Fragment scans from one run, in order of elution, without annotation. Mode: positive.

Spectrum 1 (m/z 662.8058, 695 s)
- DOMINANT: 336.1183 549.2491
- INTERMEDIATE: 218.0807 337.1233 449.2354 550.2682
- MINOR: 219.1118 236.0964 267.1623 338.0860 354.1528 355.1089 450.1619 450.3261 451.4614 467.2807 535.3619 551.2997 562.3194 604.3967 607.2144 618.4192

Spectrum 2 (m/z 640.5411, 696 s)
- DOMINANT: 196.0903
- INTERMEDIATE: 214.1441 314.1819 427.2708 527.2604 528.2173 555.1873 612.2824 621.2828 622.3156
- MINOR: 186.1160 197.0945 215.1305 399.1976 415.2214 428.2329 429.2410 431.4419 459.1299 528.3394 554.2152 623.2614

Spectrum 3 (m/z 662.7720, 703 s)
- DOMINANT: 336.1375 549.2284
- INTERMEDIATE: 218.0167 337.1223 449.2094 550.2511 551.3124
- MINOR: 236.0407 255.0223 322.0905 338.1279 354.1655 381.2724 435.2094 450.1336 467.2266 495.2610 587.0351 607.0986 643.1273 643.4044 644.3282

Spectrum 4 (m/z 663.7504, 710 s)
- DOMINANT: 336.1344 549.1921
- INTERMEDIATE: 243.0681 337.1768 354.1162 449.2462 549.4312 550.2553 605.6783 645.4064
- MINOR: 331.2406 349.1780 371.1418 450.1416 495.3343 541.0844 568.9912 575.4591 583.2098 585.1116 601.2409 632.7725

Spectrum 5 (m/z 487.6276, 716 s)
- DOMINANT: 179.1782 305.1213 408.4594 443.1930
- INTERMEDIATE: 142.0841 445.1779 468.3336 469.2265

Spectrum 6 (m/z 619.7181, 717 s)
- DOMINANT: 189.1175 339.1443 389.0827 391.1282 405.1158 437.1942 500.2454 575.3405 576.2384 601.1245 601.3500 602.3931 611.8654
- INTERMEDIATE: 348.8969 404.1785 490.2048 505.1892 562.1155 568.8356 584.3968 603.2425 603.4188

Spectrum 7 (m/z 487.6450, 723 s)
- DOMINANT: 443.2698 468.3354 477.8574 478.3750
- INTERMEDIATE: 305.1128 367.2579 370.9641 403.6781 404.4033 410.7405 412.1982 414.1520 422.3357 427.2280 428.2590 430.2585 437.2675 463.7111 469.2596 470.1636 476.7093 479.4280

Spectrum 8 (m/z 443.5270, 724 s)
- DOMINANT: 424.4187 425.3759 427.2584
- INTERMEDIATE: 207.0689 239.1062 261.1226 283.1331 309.2355 338.3830 338.9288 377.3344 396.9889 409.3385 426.2397 426.4339
- MINOR: 273.2310 378.2733 396.4732 400.4256 408.2710 423.8447 441.0079

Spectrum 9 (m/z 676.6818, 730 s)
- DOMINANT: 336.1376 563.2494
- INTERMEDIATE: 218.1278 337.1681 350.1635 449.2448 463.2223 549.2445 550.2894 564.2664
- MINOR: 232.0862 236.1864 250.0938 338.1740 351.1227 352.2229 354.1838 368.2127 464.2499 481.2408 482.3340 565.2125

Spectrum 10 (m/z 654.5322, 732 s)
- DOMINANT: 196.0999 210.1104
- INTERMEDIATE: 214.0905 228.1047 441.1755 527.3091 541.2334 626.2838 636.5472
- MINOR: 197.1108 211.1138 328.1593 425.2104 427.1913 459.2013 494.3317 528.2491 542.2336 596.1701 620.1697 627.3112 637.4781

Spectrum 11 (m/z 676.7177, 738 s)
- DOMINANT: 336.1375 563.2477
- INTERMEDIATE: 337.1492 350.1568 351.1617 354.1553 449.2565 463.2177 549.2557 564.2844
- MINOR: 218.0136 232.1011 236.0262 368.1830 464.2676 481.2019 550.2731 565.2333 641.0910 658.5924 659.2771 668.2881

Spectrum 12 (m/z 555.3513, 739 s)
- DOMINANT: 419.1610 539.0392
- INTERMEDIATE: 420.1087 511.2128 524.9351 526.0745 538.4252 553.1431
- MINOR: 222.0744 259.0712 276.2596 280.2539 283.2719 285.0504 371.1909 440.1489 493.2331 510.9621 512.2883 513.0266 535.2975 537.1597

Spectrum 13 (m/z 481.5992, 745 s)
- DOMINANT: 355.1780
- INTERMEDIATE: 356.2148 453.3376
- MINOR: 197.0532 240.9910 283.0863 283.2697 284.1754 357.1972 362.2732 407.1908 409.4869 410.8034 458.8263 461.0236 462.0808 462.2489 463.2050 464.1111 464.3252 465.2859 473.7105

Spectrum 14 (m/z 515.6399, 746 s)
- DOMINANT: 350.2375
- INTERMEDIATE: 350.6981 351.2311
- MINOR: 313.3198 352.2354 374.1963

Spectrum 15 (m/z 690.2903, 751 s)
- DOMINANT: 350.1622 563.2769
- INTERMEDIATE: 232.1073 336.1492 337.1360 351.1537 368.1410 463.2265 477.2036 524.2327 564.2679 577.2523 578.2334 688.3113
- MINOR: 218.0536 250.1031 352.1974 464.1434 525.2456 549.5500 571.2812 576.4553

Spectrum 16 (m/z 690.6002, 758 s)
- DOMINANT: 336.1334 350.1631 563.2583 688.2844
- INTERMEDIATE: 232.0928 351.1717 463.2441 477.2498 549.4792 564.2188 577.2355 578.2769
- MINOR: 233.0489 337.1140 354.1015 368.2362 410.1838 464.2669 550.4728 565.2415 670.5837 687.4416

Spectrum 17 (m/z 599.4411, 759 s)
- DOMINANT: 581.3306
- INTERMEDIATE: 371.2065 555.2167 582.3189
- MINOR: 177.0736 210.7513 221.0642 284.9653 298.9742 343.0699 361.1334 372.2436 415.2007 421.3845 449.2310 512.0941 564.3412 580.3855 580.8242 581.9564 583.3954 592.0535

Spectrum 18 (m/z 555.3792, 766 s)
- DOMINANT: 537.3302 539.0061
- INTERMEDIATE: 327.1343 525.1035 525.9667 538.3832
- MINOR: 283.1085 343.0190 343.2946 371.2603 459.3532 466.1468 467.2455 468.2798 511.0782 511.2955 512.3342 518.8388 536.4634 536.6682 539.4296 544.7112

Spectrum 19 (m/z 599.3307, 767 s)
- DOMINANT: 581.3601
- INTERMEDIATE: 371.1825 555.3063 582.3804
- MINOR: 210.9439 267.1014 285.0543 298.2247 343.2205 357.1344 372.2106 475.3246 492.9830 493.2941 511.1848 537.3535 566.1934 575.7095 576.0873 580.4428 581.8815 583.2781

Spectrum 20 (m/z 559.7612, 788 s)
- DOMINANT: 427.3174 542.2559
- INTERMEDIATE: 191.1126 197.1297 211.1780 257.1904 348.2873 381.1444 391.2096 393.2685 399.2794 401.2016 409.2389 412.2411 514.1013 516.3201 543.2161
- MINOR: 282.3353 283.0973 285.2095 513.0337 518.1782

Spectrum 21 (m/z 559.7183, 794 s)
- DOMINANT: 427.2534 542.2533
- INTERMEDIATE: 239.0650 257.1079 283.1302 381.4034 383.2268 384.3491 391.2789 393.2345 401.2867 407.2384 409.2212 410.1978 425.3262 428.2659 479.4194 516.1265 540.0074 541.1362 543.2803
- MINOR: 426.2213

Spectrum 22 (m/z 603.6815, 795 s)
- DOMINANT: 483.3797 521.6283 584.3850 585.2338
- INTERMEDIATE: 213.0015 326.3156 339.2547 375.3049 389.1947 394.1312 433.2333 453.3079 461.3377 522.1244 523.3837 527.1456 530.1785 562.9868 569.1028 585.6373 586.2529 602.1732

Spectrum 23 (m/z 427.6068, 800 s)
- DOMINANT: 409.2642
- INTERMEDIATE: 309.2478 381.2912 408.3138 410.1756 410.3778 411.2380
- MINOR: 203.0150 215.1304 240.2635 283.1173 285.2726 301.0870 303.1340 313.1190 315.2592 325.2184 341.1743 353.3071 365.2270 382.2768 391.3465

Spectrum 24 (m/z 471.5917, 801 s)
- DOMINANT: 172.0703 315.0709 344.2729 430.4550 453.3772 454.2934 467.1310
- INTERMEDIATE: 209.0217 274.9926 303.3034 337.1507 378.0257 381.1622 387.0991 391.1469 413.3635 423.8484 426.9291 427.3355 430.0717 452.2364 455.2710

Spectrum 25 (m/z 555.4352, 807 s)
- DOMINANT: 539.0483
- INTERMEDIATE: 375.2707 511.2676 513.1473 525.0034 526.0591 536.3003 537.2803 538.1970
- MINOR: 313.2151 327.1437 371.0817 393.2235 423.1876 427.2575 479.8347 497.0628 509.3423 510.0148 516.4333 519.0530 538.5062

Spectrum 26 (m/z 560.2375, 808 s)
- DOMINANT: 427.2955 542.3063
- INTERMEDIATE: 285.1292 348.2623 349.2526 381.2285 383.2382 391.2617 393.2176 401.2576 409.2880 410.1960 428.3382 516.0767 543.2742
- MINOR: 303.1230 382.1417 399.3534 419.2916 515.3252 540.0433 541.2443

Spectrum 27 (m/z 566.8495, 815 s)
- DOMINANT: 341.2974 387.2350 387.7313 388.1873
- INTERMEDIATE: 342.3010 388.6932
- MINOR: 232.9678 241.0538 343.0255 343.3687 359.1014 359.3644 385.7805 386.2380 386.8765 389.2293 389.7562 415.0756 458.3970 507.1683 508.3046 509.1983

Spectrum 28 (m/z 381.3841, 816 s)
- DOMINANT: 145.0531 201.2096 211.9595 295.0845 341.1327 352.4280 362.3936 364.0951
- INTERMEDIATE: 117.1456 163.1465 199.0842 209.0847 239.1156 268.1155 303.0220 309.1161 336.7717 339.0526 353.1739 360.1466 363.2165 370.7093

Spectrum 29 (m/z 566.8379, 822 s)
- DOMINANT: 341.2944 387.2206
- INTERMEDIATE: 342.3587 387.7402 388.2208 388.7363 551.3445
- MINOR: 271.9683 359.3638 385.7003 386.2797 389.1974 415.2340 465.1610 507.2430 509.1760 511.1570 521.1593 533.1805 548.2731 548.4611 549.4001

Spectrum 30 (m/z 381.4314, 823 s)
- DOMINANT: 252.1697 295.2441 339.0978 362.3495 363.3666
- INTERMEDIATE: 159.0189 171.1666 211.0172 241.9593 253.1397 296.3037 304.0844 335.0460 337.1346 338.3291 348.0227 353.3295 356.9908 361.3370 363.0817 364.3443 379.9290

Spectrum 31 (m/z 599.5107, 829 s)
- DOMINANT: 582.5369
- INTERMEDIATE: 285.0062 555.2121 583.5649
- MINOR: 254.9901 264.1742 282.2587 284.2839 286.0299 300.3035 456.1156 493.3083 502.1571 511.1347 529.3032 537.2341 541.3134 546.5202 564.5270 580.5424 581.1666 597.2758

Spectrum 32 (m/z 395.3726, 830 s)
- DOMINANT: 311.2244 377.2772
- INTERMEDIATE: 251.1326 268.1757 269.1122 271.1912 283.1941 293.2276 307.1689 312.2215 325.1893 378.2430
- MINOR: 215.1453 227.1320 237.1196 241.1776 253.1600 267.1518 270.2047 308.2563 335.2422 375.3339

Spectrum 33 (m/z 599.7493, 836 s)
- DOMINANT: 582.5093
- INTERMEDIATE: 583.4974
- MINOR: 282.2791 283.2597 284.9824 285.9797 300.2296 327.1077 445.0216 513.3079 537.2743 546.5995 547.5714 553.1552 553.3255 555.1738 563.9457 564.4220 564.6815 565.5803 580.8703 581.3851

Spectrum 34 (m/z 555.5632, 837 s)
- DOMINANT: 538.9901
- INTERMEDIATE: 511.2267 525.0181 537.2158 538.4636
- MINOR: 275.0922 285.0983 315.1222 347.0967 385.2093 387.1111 388.9525 421.2031 429.3596 467.1986 487.3154 509.3841 512.1968 513.1069 525.9904 537.3777 547.3308

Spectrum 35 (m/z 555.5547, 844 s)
- DOMINANT: 539.0071
- INTERMEDIATE: 511.1928 524.9856 526.0486 537.2902
- MINOR: 260.8453 298.2230 314.0530 327.1058 357.0217 371.2109 423.1768 425.2915 429.2093 458.3621 467.2025 511.5548 512.0865 513.1345 538.6028 539.4547 545.8970

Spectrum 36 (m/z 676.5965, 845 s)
- DOMINANT: 336.1592 563.2764
- INTERMEDIATE: 337.1292 350.1796 449.1992 463.2585 549.2661 564.2483 641.1321
- MINOR: 218.1201 232.0951 236.0470 250.1741 351.1059 354.1658 368.2120 505.2983 550.2196 565.2443 642.0577 656.5049 659.4215

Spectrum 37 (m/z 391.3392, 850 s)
- DOMINANT: 148.9840
- INTERMEDIATE: 149.9526 166.9932 279.0144
- MINOR: 113.0608 121.0334 156.1152 167.9633 195.0366 210.2408 217.2410 249.0844 259.9730 260.7552 263.1676 280.1123 281.1891 289.2703 290.1780 369.4280 375.1859 377.2101

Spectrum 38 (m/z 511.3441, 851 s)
- DOMINANT: 283.0335 303.0607 309.1031 325.2465 342.9717 371.1772 377.2699 385.3411 465.2437 467.1669 492.2599 493.3889 495.2904 497.7964
- INTERMEDIATE: 189.0846 211.1181 284.1514 327.1523 361.0294 378.3543 449.1247 491.3647

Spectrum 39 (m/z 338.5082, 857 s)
- DOMINANT: 303.2528 321.2792
- INTERMEDIATE: 111.1106 135.0978 149.0694 163.1281 304.2994 322.2726
- MINOR: 107.1093 109.1188 121.0984 123.1509 139.0855 167.1078 177.1303 212.1307 219.2396 233.2105 254.2728 268.2242 282.3025 320.2953

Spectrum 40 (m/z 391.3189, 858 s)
- DOMINANT: 148.9891
- INTERMEDIATE: 166.9853 279.0717
- MINOR: 112.8824 149.9437 195.0430 209.0844 227.0860 251.1944 260.1564 260.7681 263.2458 277.0792 289.1349 290.3354 317.0534 335.1358 344.1476 348.1661 364.7419 373.0695 373.3603

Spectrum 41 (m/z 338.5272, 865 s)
- DOMINANT: 303.2714 321.3001
- INTERMEDIATE: 135.1501 149.0898 304.2922 322.1779
- MINOR: 121.0635 123.1286 163.0873 165.0983 167.0779 170.1328 177.0887 191.1047 205.1913 209.1211 212.1961 221.2789 240.1181 247.2073 268.2826 296.2766

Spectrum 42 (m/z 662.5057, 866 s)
- DOMINANT: 336.1214 549.2532
- INTERMEDIATE: 218.0624 337.1509 449.2556 550.2216
- MINOR: 236.0827 338.1161 354.1356 405.1770 450.2127 477.2868 489.3538 490.2563 535.3845 551.2339 607.2959 642.5283 643.4156 644.4755 645.3907 660.5049

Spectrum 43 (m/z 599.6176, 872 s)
- DOMINANT: 285.0129 432.2428 555.2065
- INTERMEDIATE: 238.9906 294.0224 310.2603 361.1354 371.0969 393.2001 415.1340 423.2169 449.1170 467.5567 474.3003 483.2405 517.2924 527.2693 537.2419 556.3688 557.1649 580.4177 581.3990

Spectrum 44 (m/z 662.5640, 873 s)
- DOMINANT: 336.1335 549.2531
- INTERMEDIATE: 337.1130 449.2206 489.3005 550.2565
- MINOR: 218.0850 236.1354 337.1917 338.1122 354.1270 405.1811 450.1707 451.2075 467.3510 475.2810 490.3289 543.2850 551.2377 643.3735 644.3256 660.4171

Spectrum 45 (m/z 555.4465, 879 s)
- DOMINANT: 525.0266 539.0042
- INTERMEDIATE: 259.1611 261.0515 298.3013 327.1716 387.1201 449.1712 469.3032 493.2353 511.2254 512.9885 513.1418 526.0127 535.4709
- MINOR: 303.1660 371.3108 387.7405 421.1785 467.1669 509.3013 534.8032

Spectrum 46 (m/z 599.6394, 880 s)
- DOMINANT: 432.2168 555.2556
- INTERMEDIATE: 285.0121 320.2169 332.3657 371.1866 389.9593 391.1182 427.3657 467.1944 475.1465 493.1522 506.5504 511.1320 515.2090 527.2885 556.1409 580.3927 581.3327 582.3281 582.6007 583.1777

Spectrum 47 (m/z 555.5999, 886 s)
- DOMINANT: 539.0121
- INTERMEDIATE: 298.2423 327.1422 423.2396 489.2441 511.2592 525.0060 525.9845 537.3544 538.4058 539.8048
- MINOR: 257.0312 285.0432 371.1103 379.2094 471.1619 484.1754 508.9275 512.3007 518.2197 534.3969 536.5685

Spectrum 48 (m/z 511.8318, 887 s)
- DOMINANT: 256.2134 283.1183
- INTERMEDIATE: 257.1517 284.0603 311.2405 324.3137 325.2542 326.3252 327.1044 328.0424 328.2098 337.1780 343.0862 368.4218 377.0863 396.4662 441.0962 451.1310 465.4948 467.1231 493.3953 495.2586

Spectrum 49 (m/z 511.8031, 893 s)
- DOMINANT: 256.2584 283.2478
- INTERMEDIATE: 164.1156 177.0181 255.1639 303.0936 311.3332 324.2665 327.1749 343.0529 405.0164 438.4699 450.3211 465.3294 466.3913 467.1065 467.2823 468.1901 475.1916 493.4044 494.3327 495.2408

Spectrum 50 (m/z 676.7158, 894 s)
- DOMINANT: 336.1271 350.1611 563.2426
- INTERMEDIATE: 218.1122 337.1466 354.1196 449.2018 463.2652 549.2644 564.2489 641.0917
- MINOR: 232.0796 338.2150 351.1970 352.2176 464.1808 465.1970 481.2263 505.3354 550.2477 565.3075 642.0291

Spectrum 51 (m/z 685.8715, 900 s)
- DOMINANT: 640.3077
- INTERMEDIATE: 332.8655 415.1016 599.2933 600.2849 641.3057 668.0961 668.3971 683.3331
- MINOR: 197.2094 445.1307 509.2679 515.4136 547.3665 574.3967 597.0240 597.3619 598.2471 625.1970 642.3005 667.3087 676.4908

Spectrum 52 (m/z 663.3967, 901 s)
- DOMINANT: 551.3007 607.3112
- INTERMEDIATE: 336.1719 495.2707 496.2621 549.2843 552.2965 608.3300
- MINOR: 218.0867 236.0805 337.2224 405.2932 439.1844 449.2581 450.2520 489.4724 490.3331 543.2881 550.3286 551.7584

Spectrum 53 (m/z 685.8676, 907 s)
- DOMINANT: 640.2809
- INTERMEDIATE: 405.2582 599.1718 600.1902 640.4222 641.1199 641.3345 666.6688 667.6870
- MINOR: 196.1095 209.9732 213.9903 341.8344 355.8972 428.2092 428.4646 446.1157 527.2719 571.2406 599.4609 668.1806 669.6780

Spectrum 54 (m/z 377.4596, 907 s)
- DOMINANT: 293.1766
- INTERMEDIATE: 183.0727 237.1457 251.1461 252.1183 253.1067 269.1925 283.1805 294.1400 297.1937 307.2182
- MINOR: 171.0780 185.1301 197.1150 199.1278 211.1482 213.1783 223.0749 227.1870 279.1728 295.0928 311.2345

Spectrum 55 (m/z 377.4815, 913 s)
- DOMINANT: 251.1381 293.1810
- INTERMEDIATE: 183.0981 213.1457 252.1135 253.1601 269.1898 283.2258 294.2209 297.2216 307.1827
- MINOR: 155.1000 197.0918 199.1078 209.0743 211.0834 223.1584 225.1507 227.1567 237.0595 311.2165 335.2418

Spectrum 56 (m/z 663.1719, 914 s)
- DOMINANT: 336.1231 549.2411
- INTERMEDIATE: 218.0656 337.1246 354.1660 405.1527 449.2274 489.3295 495.1857 550.2532 551.2145 552.2782 607.3034
- MINOR: 219.0715 338.1453 450.2686 467.2501 490.3979 496.2972 548.3181 608.2911 661.4194

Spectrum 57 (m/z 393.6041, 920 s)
- DOMINANT: 268.1455
- INTERMEDIATE: 134.0815 251.1972 267.1382 269.1446 335.2426
- MINOR: 199.0607 211.1055 227.0851 239.1379 241.0963 252.1126 253.0708 265.1589 270.1395 283.2018 291.2427 307.1074 309.1785 323.2316 375.2769 376.3481

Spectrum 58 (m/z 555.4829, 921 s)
- DOMINANT: 405.1966 511.1863 524.9547 525.9833 539.0284
- INTERMEDIATE: 280.9255 286.0385 298.2695 300.3304 323.0850 370.9999 371.1621 372.0538 399.2715 423.1069 426.2570 449.2009 483.3058 495.1244 536.4937 537.2679 538.2607

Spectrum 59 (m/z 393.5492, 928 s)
- DOMINANT: 268.1261
- INTERMEDIATE: 251.1732 267.1268 269.0915 335.1928
- MINOR: 134.0275 199.0564 211.1114 225.0666 235.1352 249.1330 252.1288 270.0622 283.3466 293.2036 297.2317 309.1912 322.1870 323.1805 349.2643 375.2656 376.2873

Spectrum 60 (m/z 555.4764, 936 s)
- DOMINANT: 511.2097 539.1033
- INTERMEDIATE: 235.0547 285.9542 299.3171 311.1931 327.1609 371.1896 445.9597 467.2093 468.1874 494.9908 509.2133 509.3972 524.9656 537.3700 538.5026
- MINOR: 295.2332 337.2898 429.3770 493.2387 508.1183

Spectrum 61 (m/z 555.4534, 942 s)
- DOMINANT: 539.0423
- INTERMEDIATE: 283.2621 313.2181 327.1008 347.1100 356.3970 370.9814 429.3038 493.3791 511.1969 512.1462 512.6790 513.1619 525.0278 525.8655 526.0525 537.2141
- MINOR: 271.2452 299.3176 361.1879 450.1599 467.3128

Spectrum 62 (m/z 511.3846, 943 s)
- DOMINANT: 325.1738 387.1102 495.2895
- INTERMEDIATE: 283.1612 284.1490 327.1272 369.1334 371.1554 397.1692 425.2179 441.1354 453.0461 465.0508 465.3066 467.2644 479.2953 493.3863 494.2715
- MINOR: 436.0978 468.2845 483.0193 492.4344

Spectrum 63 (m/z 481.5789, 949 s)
- DOMINANT: 355.1871
- INTERMEDIATE: 325.1873 356.2003
- MINOR: 228.1339 239.0534 283.1537 284.2278 295.8049 296.3612 326.2213 341.0623 357.1295 409.9711 435.0482 435.2992 449.9607 453.1875 454.2666 465.2732

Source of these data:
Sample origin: Fungi
Instrument: amaZon X
Preparation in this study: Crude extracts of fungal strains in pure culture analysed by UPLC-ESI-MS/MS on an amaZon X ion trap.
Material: crude extract of pure fungal culture
Setting: root endosphere isolate
Method: UPLC-ESI-MS/MS, amaZon X
Project: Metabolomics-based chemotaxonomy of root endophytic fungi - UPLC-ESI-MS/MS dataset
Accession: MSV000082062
